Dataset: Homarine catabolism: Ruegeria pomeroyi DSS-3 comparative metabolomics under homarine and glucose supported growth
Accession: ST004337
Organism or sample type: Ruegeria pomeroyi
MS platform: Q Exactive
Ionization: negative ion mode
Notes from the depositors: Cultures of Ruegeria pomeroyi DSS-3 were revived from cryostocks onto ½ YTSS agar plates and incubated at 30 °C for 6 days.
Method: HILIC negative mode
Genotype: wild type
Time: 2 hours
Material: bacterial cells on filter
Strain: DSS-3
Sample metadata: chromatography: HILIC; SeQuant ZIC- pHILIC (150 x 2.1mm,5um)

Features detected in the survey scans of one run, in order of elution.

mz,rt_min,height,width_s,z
96.055,12.45,5.7e4,36,-
105.935,12.47,3.8e4,18,-
145.051,12.48,4.0e5,10,-
65.013,12.48,3.0e5,5,-
68.013,12.48,2.6e5,15,-
163.062,12.48,2.4e5,7,-
118.040,12.48,2.4e5,7,-
122.035,12.48,2.4e5,6,-
134.035,12.48,2.2e5,5,-
157.051,12.48,2.0e5,8,-
98.024,12.48,2.0e5,67,-
133.051,12.48,1.9e5,8,-
150.066,12.48,1.7e5,11,-
171.067,12.48,1.7e5,9,-
186.078,12.48,1.5e5,9,-
95.024,12.48,1.4e5,8,-
147.067,12.48,1.3e5,18,-
162.066,12.48,1.3e5,9,-
177.077,12.48,1.1e5,6,-
121.040,12.48,1.1e5,9,-
189.077,12.48,1.1e5,37,-
90.009,12.48,7.9e4,10,-
133.040,12.48,7.8e4,7,-
111.019,12.48,7.7e4,11,-
116.024,12.48,7.7e4,11,-
108.056,12.48,7.0e4,11,-
161.046,12.48,6.6e4,10,-
198.078,12.48,6.5e4,27,-
187.062,12.48,6.2e4,15,-
108.038,12.48,6.0e4,6,-
134.071,12.48,5.9e4,25,-
184.062,12.48,5.3e4,6,-
89.013,12.48,4.5e4,7,-
119.024,12.48,4.4e4,9,-
133.059,12.48,4.2e4,10,-
84.989,12.48,4.1e4,27,-
257.114,12.48,3.6e4,7,-
121.043,12.50,3.2e5,4,-
148.051,12.50,2.7e5,7,-
92.024,12.50,2.5e5,7,-
124.050,12.50,1.5e5,6,-
107.024,12.50,1.1e5,15,-
97.039,12.50,9.6e4,34,-
108.019,12.50,9.3e4,10,-
125.035,12.50,8.5e4,10,-
113.034,12.50,5.9e4,14,-
72.992,12.50,5.5e4,12,-
319.089,12.50,5.2e4,7,-
82.048,12.50,4.2e4,18,-
128.009,12.50,3.7e4,11,-
297.107,12.52,1.2e5,11,-
160.024,12.52,4.6e4,7,-
293.891,12.52,3.9e4,9,-
193.035,12.54,1.5e5,18,-
216.921,12.54,5.4e4,7,-
94.029,12.54,3.7e4,10,-
172.062,12.55,5.3e4,20,-
161.008,12.57,4.9e4,10,-
129.055,12.57,4.4e4,9,-
286.912,12.57,4.4e4,14,-
312.899,12.62,3.6e4,12,-
397.113,12.64,5.3e4,14,-
185.003,12.64,4.9e4,8,-
239.140,12.64,4.1e4,23,-
103.998,12.64,3.6e4,11,-
134.046,12.65,1.8e5,28,-
87.008,12.65,1.2e5,16,-
61.017,12.65,7.5e4,9,-
415.141,12.65,3.8e4,10,-
459.113,12.67,6.6e4,12,-
500.202,12.69,3.8e4,11,-
416.145,12.70,2.1e5,14,-
473.083,12.70,6.5e4,12,-
181.013,12.70,4.1e4,11,-
374.128,12.70,3.7e4,11,-
375.131,12.72,2.7e5,13,-
389.126,12.72,1.1e5,15,-
355.153,12.72,1.0e5,11,-
399.154,12.72,6.1e4,12,-
391.123,12.72,4.7e4,12,-
103.002,12.74,2.1e5,10,-
175.024,12.74,9.4e4,10,-
122.035,12.74,9.1e4,10,-
481.096,12.74,5.1e4,14,-
426.022,12.79,1.0e5,12,-
96.055,12.79,6.3e4,29,-
177.077,12.79,6.3e4,10,-
127.050,12.79,4.8e4,9,-
168.027,12.79,4.6e4,12,-
121.028,12.80,2.2e5,11,-
322.044,12.82,6.3e4,13,-
221.154,12.82,3.8e4,23,-
214.081,12.84,1.3e5,15,-
94.029,12.84,4.0e4,61,-
88.039,12.84,3.6e4,31,-
322.886,12.85,4.1e4,10,-
71.013,12.87,8.4e4,20,-
129.055,12.87,5.0e4,41,-
128.009,12.89,3.6e4,5,-
89.023,12.90,1.1e5,12,-
140.964,12.90,4.5e4,21,-
164.046,12.90,4.1e4,9,-
123.949,12.90,3.6e4,16,-
306.077,12.92,3.9e4,7,-
61.010,12.92,3.5e4,14,-
72.008,12.94,5.3e4,59,-
156.954,12.94,4.0e4,40,-
504.084,12.96,4.2e4,10,-
61.016,12.97,1.7e5,5,-
210.059,12.97,8.9e4,22,-
482.102,12.99,1.7e5,17,1
244.906,12.99,5.8e4,39,-
240.547,12.99,3.9e4,8,-
226.830,13.00,4.4e4,69,-
152.046,13.00,4.3e4,8,-
123.019,13.00,4.1e4,38,-
61.017,13.02,1.2e5,16,-
144.974,13.02,8.1e4,12,-
300.904,13.02,6.4e4,24,-
61.027,13.02,5.3e4,32,-
108.056,13.02,4.6e4,9,-
166.061,13.02,4.1e4,8,-
100.003,13.02,3.5e4,11,-
313.931,13.04,5.0e4,49,-
160.051,13.04,4.0e4,10,-
162.959,13.07,1.6e5,63,-
103.039,13.07,5.2e4,70,-
256.914,13.07,4.3e4,10,-
96.976,13.09,3.6e5,9,-
134.071,13.11,4.9e4,11,-
115.006,13.11,4.6e4,57,-
234.932,13.12,9.0e4,51,-
168.027,13.12,4.6e4,9,-
289.033,13.14,1.1e5,15,-
61.009,13.14,4.1e4,8,-
294.904,13.15,4.2e4,38,-
322.886,13.15,4.1e4,28,-
90.970,13.17,3.0e5,97,-
259.022,13.17,5.1e4,26,-
165.077,13.17,4.5e4,15,-
78.918,13.17,3.6e4,25,-
222.915,13.19,5.7e4,45,-
61.005,13.20,4.3e4,7,-
100.984,13.22,2.1e5,121,-
61.017,13.22,1.1e5,15,-
129.029,13.22,4.3e4,53,-
96.976,13.24,3.9e5,14,-
171.138,13.24,6.9e4,7,-
214.081,13.25,1.1e5,37,-
180.957,13.25,7.0e4,21,-
187.062,13.25,5.1e4,17,-
134.071,13.25,4.3e4,19,-
190.073,13.25,4.2e4,14,-
139.050,13.25,3.8e4,31,-
163.062,13.27,2.1e5,4,-
121.051,13.27,1.9e5,5,-
131.035,13.27,1.8e5,6,-
110.035,13.27,1.4e5,14,-
66.008,13.27,1.1e5,16,-
93.008,13.27,9.0e4,5,-
61.002,13.27,8.2e4,6,-
90.009,13.27,7.5e4,8,-
146.071,13.27,5.8e4,38,-
135.055,13.27,5.2e4,14,-
67.029,13.27,4.4e4,10,-
152.046,13.27,4.2e4,16,-
147.029,13.27,3.9e4,11,-
228.932,13.29,1.2e5,36,-
216.921,13.29,4.7e4,41,-
139.974,13.30,4.0e4,12,-
74.993,13.34,1.0e5,63,-
166.957,13.35,7.8e4,68,-
262.907,13.35,4.5e4,34,-
166.054,13.37,2.1e5,38,-
61.016,13.37,9.9e4,8,-
98.948,13.39,2.6e5,108,-
293.176,13.39,2.5e5,4,-
228.070,13.39,1.7e5,6,-
248.973,13.39,1.7e5,4,-
235.121,13.39,1.5e5,4,-
284.267,13.39,1.1e5,5,-
473.283,13.39,1.0e5,7,-
156.996,13.39,1.0e5,7,-
168.027,13.39,7.4e4,8,-
239.140,13.39,7.4e4,10,-
221.154,13.39,6.6e4,15,-
105.935,13.39,4.7e4,40,-
133.059,13.39,4.3e4,13,-
119.024,13.39,4.2e4,9,-
108.055,13.39,3.9e4,5,-
122.966,13.41,1.2e5,69,-
131.035,13.41,1.2e5,9,-
61.027,13.41,5.5e4,28,-
133.039,13.41,3.8e4,24,-
213.074,13.42,1.1e5,6,-
188.939,13.42,9.9e4,31,-
173.082,13.42,5.9e4,63,-
172.062,13.42,5.7e4,23,-
173.046,13.42,4.6e4,6,-
162.078,13.42,3.5e4,14,-
140.965,13.44,6.1e4,21,-
198.078,13.44,4.6e4,9,-
61.002,13.52,7.8e4,23,-
367.036,13.54,3.7e5,15,1
189.040,13.54,3.9e4,11,-
204.913,13.56,6.8e4,54,-
146.024,13.56,4.0e4,23,-
101.034,13.56,3.8e4,25,-
82.960,13.56,3.8e4,7,-
389.018,13.57,5.8e4,16,-
131.035,13.59,1.5e5,5,-
200.986,13.59,1.2e5,12,-
175.062,13.59,1.2e5,8,-
160.051,13.59,5.7e4,13,-
184.062,13.59,3.7e4,7,-
275.089,13.61,1.4e5,11,-
100.003,13.61,4.2e4,30,-
101.060,13.64,1.3e5,58,-
234.921,13.64,3.5e4,12,-
90.970,13.66,3.0e5,18,-
259.022,13.67,1.9e5,14,-
84.989,13.67,5.7e4,17,-
61.027,13.69,4.1e4,11,-
116.958,13.69,3.6e4,38,-
263.475,13.71,5.5e4,17,-
134.046,13.71,3.5e4,13,-
505.988,13.75,7.9e4,24,-
129.055,13.75,3.9e4,23,-
170.958,13.77,5.1e4,9,-
150.970,13.79,6.5e4,11,-
742.068,13.79,3.6e4,14,-
527.958,13.81,7.0e4,16,-
338.066,13.81,5.1e4,12,-
216.089,13.81,4.0e4,9,-
225.089,13.81,3.5e4,8,-
224.906,13.82,4.6e4,14,-
107.037,13.84,3.8e4,8,-
174.946,13.84,3.7e4,15,-
192.910,13.84,3.6e4,5,-
119.024,13.86,4.4e4,7,-
116.927,13.87,2.4e5,85,-
194.905,13.87,1.4e5,65,-
158.934,13.87,8.1e4,13,-
260.873,13.87,6.9e4,5,-
236.912,13.87,4.0e4,9,-
274.897,13.87,3.9e4,6,-
149.008,13.89,1.4e5,11,-
214.081,13.89,1.2e5,10,-
348.902,13.89,1.1e5,8,-
95.975,13.89,6.7e4,6,-
184.985,13.91,9.5e4,12,-
238.891,13.91,9.2e4,10,-
271.925,13.91,6.1e4,6,-
134.915,13.91,3.5e4,6,-
336.859,13.92,1.2e5,12,-
65.013,13.94,4.1e5,7,-
136.051,13.94,3.8e5,9,-
68.013,13.94,3.7e5,7,-
150.066,13.94,2.9e5,6,-
66.008,13.94,2.6e5,7,-
175.062,13.94,2.3e5,8,-
107.024,13.94,2.0e5,18,-
124.051,13.94,1.8e5,17,-
97.039,13.94,1.7e5,6,-
65.997,13.94,1.5e5,15,-
99.019,13.94,1.4e5,10,-
125.034,13.94,1.4e5,12,-
162.066,13.94,1.3e5,16,-
189.077,13.94,1.3e5,14,-
149.046,13.94,1.2e5,8,-
177.077,13.94,1.1e5,13,-
173.082,13.94,1.1e5,7,-
175.936,13.94,1.1e5,6,-
176.933,13.94,9.9e4,10,-
113.034,13.94,9.3e4,7,-
134.071,13.94,8.7e4,11,-
100.039,13.94,7.7e4,7,-
139.050,13.94,7.6e4,10,-
94.029,13.94,6.8e4,4,-
160.051,13.94,6.7e4,15,-
152.046,13.94,5.1e4,10,-
123.019,13.94,5.1e4,13,-
92.024,13.96,3.5e5,6,-
163.062,13.96,2.7e5,14,-
134.035,13.96,2.6e5,6,-
82.040,13.96,2.3e5,14,-
110.035,13.96,2.2e5,6,-
111.055,13.96,1.6e5,10,-
61.036,13.96,1.1e5,11,-
282.953,13.96,9.8e4,8,-
112.014,13.96,5.7e4,14,-
105.045,13.97,3.0e5,14,-
121.051,13.97,2.5e5,19,-
61.016,13.97,2.0e5,3,-
159.067,13.97,1.7e5,14,-
147.067,13.97,1.6e5,15,-
138.066,13.97,1.5e5,14,-
409.001,13.97,1.4e5,8,-
121.040,13.97,1.2e5,9,-
108.019,13.97,1.0e5,13,-
96.055,13.97,9.4e4,17,-
187.062,13.97,8.6e4,11,-
198.078,13.97,7.8e4,16,-
116.024,13.97,7.7e4,10,-
528.951,13.97,6.6e4,9,-
78.958,13.99,1.6e5,22,-
669.061,14.02,1.1e5,8,-
199.170,14.02,6.1e4,16,-
142.972,14.04,3.2e5,7,-
275.089,14.04,1.7e5,9,-
238.944,14.06,2.4e5,9,-
97.979,14.06,1.7e5,8,-
98.965,14.06,8.6e4,7,-
152.917,14.07,1.9e5,6,-
91.021,14.07,1.4e5,71,-
667.064,14.09,2.2e5,12,-
115.075,14.09,2.0e5,21,-
61.016,14.09,1.1e5,11,-
305.069,14.12,3.6e5,16,-
84.008,14.12,1.9e5,7,-
226.823,14.14,3.1e5,13,-
314.864,14.14,2.1e5,7,-
97.207,14.15,3.4e5,14,-
100.959,14.15,3.0e5,10,-
73.028,14.15,1.8e5,30,-
254.894,14.17,3.9e5,11,-
330.842,14.17,3.0e5,7,-
61.998,14.17,2.1e5,20,-
236.883,14.20,3.6e5,17,-
213.073,14.20,2.9e5,16,-
93.033,14.20,2.3e5,18,-
121.043,14.22,3.5e5,14,-
96.712,14.22,3.3e5,6,-
117.018,14.22,2.6e5,17,-
98.023,14.25,2.8e5,24,-
163.062,14.27,3.7e5,3,-
110.035,14.27,3.6e5,4,-
121.051,14.27,3.5e5,7,-
95.024,14.27,3.4e5,6,-
159.067,14.27,3.3e5,5,-
82.040,14.27,3.2e5,6,-
97.040,14.27,2.9e5,3,-
86.024,14.27,2.9e5,52,-
61.036,14.27,1.9e5,8,-
61.115,14.28,2.6e5,31,-
61.017,14.28,1.8e5,8,-
61.017,14.30,2.9e5,5,-
256.236,14.30,1.4e5,5,-
61.004,14.33,7.8e4,14,-
154.965,14.35,2.4e5,8,-
175.936,14.35,1.0e5,8,-
409.001,14.35,9.2e4,11,-
156.971,14.35,7.0e4,5,-
98.948,14.37,1.7e5,99,-
176.933,14.37,1.5e5,9,-
264.943,14.40,2.8e5,5,-
294.994,14.40,7.8e4,5,-
156.996,14.40,6.0e4,9,-
78.958,14.41,2.8e5,20,-
252.915,14.41,2.0e5,6,-
61.017,14.41,1.8e5,8,-
184.985,14.41,8.7e4,8,-
111.008,14.43,3.7e5,10,-
270.925,14.43,3.5e5,6,-
90.970,14.43,2.8e5,16,-
166.974,14.43,2.2e5,8,-
336.859,14.43,1.2e5,7,-
85.028,14.43,8.4e4,36,-
348.903,14.43,7.0e4,7,-
266.034,14.43,6.5e4,5,-
95.975,14.43,4.4e4,12,-
271.925,14.43,4.3e4,6,-
244.952,14.45,1.3e5,5,-
87.008,14.45,1.1e5,31,-
218.905,14.45,6.0e4,8,-
185.082,14.45,4.9e4,7,-
119.060,14.45,3.7e4,19,-
146.045,14.47,9.8e4,30,-
133.013,14.48,1.1e5,25,-
238.891,14.48,7.2e4,14,-
134.071,14.48,6.9e4,10,-
67.029,14.48,6.6e4,26,-
164.046,14.48,5.6e4,15,-
199.170,14.48,4.9e4,22,-
166.061,14.48,4.9e4,39,-
191.093,14.48,4.7e4,11,-
132.029,14.48,3.9e4,8,-
94.003,14.48,3.8e4,6,-
126.030,14.48,3.5e4,9,-
101.034,14.48,3.5e4,9,-
66.008,14.50,1.3e5,5,-
189.078,14.50,9.3e4,10,-
93.008,14.50,7.3e4,11,-
108.055,14.50,6.2e4,31,-
133.059,14.50,5.7e4,17,-
69.008,14.50,5.3e4,4,-
139.050,14.50,4.8e4,13,-
210.078,14.50,4.2e4,12,-
147.029,14.50,3.8e4,4,-
110.024,14.50,3.6e4,8,-
